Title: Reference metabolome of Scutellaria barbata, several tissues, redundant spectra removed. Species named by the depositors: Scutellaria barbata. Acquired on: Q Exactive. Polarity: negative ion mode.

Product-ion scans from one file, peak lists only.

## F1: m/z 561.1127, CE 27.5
561.1181  6; 501.0948  12; 463.1472  7; 367.0352  5; 209.0456  5; 167.0352  7; 96.9697  52; 96.9602  100; 78.9591  32

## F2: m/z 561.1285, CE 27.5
561.1259  11; 517.2123  19; 517.1392  5; 481.1177  7; 475.2005  5; 439.1075  8; 325.2020  5; 235.0612  6; 197.0280  5; 116.9287  100; 115.9209  10; 100.9337  10; 99.9260  18; 59.0139  7

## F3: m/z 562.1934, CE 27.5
502.0372  8; 339.1226  12; 329.1396  15; 327.1236  17; 116.9285  10; 100.9332  7; 98.9560  8; 96.9602  100; 79.9574  5

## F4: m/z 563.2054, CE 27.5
503.2989  7; 502.2966  27; 467.2077  59; 467.1494  5; 345.1705  6; 289.1436  12; 278.2203  10; 277.2177  43; 135.0452  14; 121.0296  100; 85.0295  4; 78.9590  15; 75.0088  34; 59.0135  4

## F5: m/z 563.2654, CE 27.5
563.2653  100; 506.3260  17; 379.1554  8; 322.0796  3; 321.0768  41; 321.0415  3; 308.0678  2; 281.2487  27; 269.0458  2; 268.0380  15; 267.0301  3; 239.0347  2; 175.0396  5; 78.9591  6

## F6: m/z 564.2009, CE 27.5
468.2026  56; 345.1703  4; 289.1448  19; 136.0406  10; 122.0249  100

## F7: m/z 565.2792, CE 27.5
437.7073  24; 349.1096  100; 293.2132  52; 253.0934  27; 135.0454  43; 119.0504  38; 117.0346  62; 78.9593  33; 68.0974  18; 61.9883  38; 59.0137  64

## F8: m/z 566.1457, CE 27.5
566.1525  24; 548.1357  26; 523.1271  77; 522.1193  100; 322.0723  35; 295.0596  13; 280.0608  15; 271.0599  20; 270.0773  93; 268.0615  78; 255.0662  24; 242.0820  33; 163.9990  18; 136.0040  13

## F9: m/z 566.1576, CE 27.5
61.9883  100

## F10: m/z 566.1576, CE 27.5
61.9884  100

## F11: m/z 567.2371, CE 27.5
344.7892  5; 265.1480  9; 221.0828  6; 169.8990  5; 121.0296  100; 117.0558  33; 96.9602  13; 78.9188  12

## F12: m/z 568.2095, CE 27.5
61.9884  100

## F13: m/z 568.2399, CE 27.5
87.0452  7; 61.9884  100

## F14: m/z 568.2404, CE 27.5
61.9883  100

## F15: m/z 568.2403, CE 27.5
61.9884  100

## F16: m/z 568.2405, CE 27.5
61.9883  100

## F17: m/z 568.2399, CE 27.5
61.9883  100

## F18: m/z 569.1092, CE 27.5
537.0828  77; 493.0923  100; 390.0631  59; 308.0577  48; 299.0548  36; 280.0623  38; 269.0455  84; 249.0561  34; 188.9834  32; 175.9986  32; 171.0447  37; 138.9079  30; 136.9881  53; 65.0035  60

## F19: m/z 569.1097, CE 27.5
283.0615  80; 271.0603  12; 269.0416  4; 268.0379  100; 257.0457  41; 241.0507  9; 213.0558  4; 165.9908  5; 163.0038  13; 136.9882  6; 65.0033  28

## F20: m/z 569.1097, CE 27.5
407.0610  7; 309.0612  15; 308.0558  11; 283.0616  86; 280.0618  8; 271.0604  14; 268.0380  100; 257.0461  42; 241.0513  10; 175.9989  9; 163.0042  15; 136.9882  8; 65.9986  10; 65.0033  33

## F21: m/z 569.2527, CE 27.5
359.3712  31; 151.0050  38; 119.0507  31; 87.0453  74; 69.9671  100; 61.9884  76; 52.0240  27

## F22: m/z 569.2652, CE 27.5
116.9287  100; 99.9259  9

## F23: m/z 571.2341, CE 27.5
121.0297  100

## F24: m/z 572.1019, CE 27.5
540.1303  32; 406.0927  32; 303.0330  43; 302.0229  48; 301.0167  60; 300.0338  54; 280.0612  23; 271.0606  50; 270.0770  27; 269.0450  92; 268.0615  100; 164.9831  36; 136.0043  29; 65.0033  34

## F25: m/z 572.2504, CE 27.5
122.0248  7; 59.0139  100

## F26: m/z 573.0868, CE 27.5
573.0790  9; 303.0332  25; 302.0253  21; 301.0178  81; 271.0614  35; 269.0457  100; 243.0662  17; 241.0513  9; 196.9551  26; 168.9601  10; 164.9830  35; 140.9654  16; 136.9881  14; 65.0033  20

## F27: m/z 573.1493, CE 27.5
513.1309  4; 96.9694  16; 96.9602  100; 78.9592  9

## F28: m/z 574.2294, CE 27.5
476.2809  7; 284.0357  4; 279.2323  8; 191.0361  5; 121.0298  78; 96.9601  22; 78.9591  8; 61.9884  100

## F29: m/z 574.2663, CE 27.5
512.9611  43; 485.2378  36; 413.1768  39; 297.1543  39; 265.1505  36; 219.2101  34; 210.9825  32; 196.9631  32; 96.9604  100; 78.9590  54; 61.9883  55

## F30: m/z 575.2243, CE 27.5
122.0249  26; 61.9883  100
